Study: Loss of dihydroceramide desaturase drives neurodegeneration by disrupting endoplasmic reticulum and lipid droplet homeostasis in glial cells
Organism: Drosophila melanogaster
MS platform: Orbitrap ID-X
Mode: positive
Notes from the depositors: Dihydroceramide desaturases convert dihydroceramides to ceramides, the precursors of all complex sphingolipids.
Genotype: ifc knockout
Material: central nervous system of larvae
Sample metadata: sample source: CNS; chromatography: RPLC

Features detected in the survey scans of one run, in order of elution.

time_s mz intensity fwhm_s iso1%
336 438.379 9.8e4 23 26
336 576.466 9.0e4 3 -
336 225.207 4.4e4 33 -
336 537.380 3.2e4 4 60
336 476.307 3.1e4 4 -
336 394.353 4.5e4 22 -
336 399.310 4.2e4 5 -
336 357.300 3.0e4 5 -
341 532.385 1.3e5 2 -
341 576.411 1.3e5 2 -
341 488.358 1.2e5 2 -
341 620.437 9.8e4 2 -
341 444.332 8.5e4 2 -
341 576.466 6.4e4 2 -
341 530.348 6.0e4 2 -
341 378.358 4.7e4 18 22
341 428.337 4.7e4 2 -
341 377.326 4.6e4 9 -
341 1320.682 4.0e4 8 -
341 313.120 3.0e4 9 -
344 427.321 1.1e5 4 31
344 664.463 5.4e4 3 -
344 962.739 6.8e4 30 -
347 623.349 3.1e4 8 36
350 313.366 1.2e5 12 -
350 532.385 9.6e4 9 -
350 576.411 9.2e4 7 -
350 488.358 7.7e4 13 35
350 620.437 6.6e4 9 -
352 352.321 6.1e4 6 26
352 522.327 4.5e4 9 -
352 718.538 4.2e4 5 42
352 576.466 4.1e4 9 -
352 428.337 3.6e4 11 -
353 782.985 7.4e4 9 -
353 969.849 5.1e4 9 -
353 610.810 1.4e5 181 -
353 531.408 7.0e4 4 31
353 760.585 6.0e4 3 45
353 732.553 5.9e4 3 40
353 758.569 5.8e4 3 53
353 730.538 4.5e4 3 45
353 456.828 4.0e4 134 -
353 572.852 3.6e4 136 -
354 444.332 5.0e4 14 -
354 781.982 1.6e5 9 85
354 521.657 6.9e4 14 89
354 460.270 6.4e4 14 -
354 664.463 3.7e4 9 -
354 472.363 3.5e4 9 -
354 744.554 3.1e4 3 -
354 783.487 3.0e4 9 -
356 327.301 3.4e4 6 26
358 299.062 1.1e5 3 -
358 314.342 9.0e4 7 27
358 355.070 6.0e4 3 25
358 223.064 4.9e4 5 -
358 1160.684 4.2e4 17 -
358 281.051 3.9e4 3 -
358 225.043 3.6e4 3 -
358 371.101 1.1e5 5 26
358 508.189 1.0e5 5 33
358 445.120 6.5e4 5 30
359 463.131 1.6e5 4 30
359 297.083 6.4e4 4 -
359 480.157 5.3e4 4 -
360 604.793 3.0e4 12 -
360 382.368 5.3e4 6 -
361 990.736 4.8e4 4 -
361 397.201 4.6e4 4 31
361 589.327 3.8e4 7 43
362 549.304 1.2e5 6 -
363 581.811 1.7e5 3 -
363 271.917 5.5e4 2 -
363 603.793 5.2e4 6 -
363 757.775 4.9e4 6 -
363 422.873 3.9e4 2 -
363 406.855 3.2e4 2 -
366 428.374 4.2e4 9 27
366 658.510 3.0e4 7 34
369 430.389 5.5e4 7 25
373 427.390 3.6e4 5 -
375 400.379 8.5e4 8 -
377 650.439 7.3e4 9 41
378 808.578 4.1e4 6 51
383 203.086 8.0e4 6 -
383 764.552 5.9e4 5 44
390 720.526 1.2e5 5 38
392 374.363 1.3e5 6 19
392 830.738 4.6e4 6 -
392 360.363 4.4e4 30 25
392 510.436 3.2e4 6 -
393 203.086 8.0e4 8 22
397 676.500 1.4e5 4 40
398 253.239 5.7e4 12 13
398 531.408 4.0e4 2 -
400 482.324 2.0e5 5 25
400 786.775 1.0e5 159 -
400 968.754 8.8e4 12 -
400 632.792 7.8e4 73 -
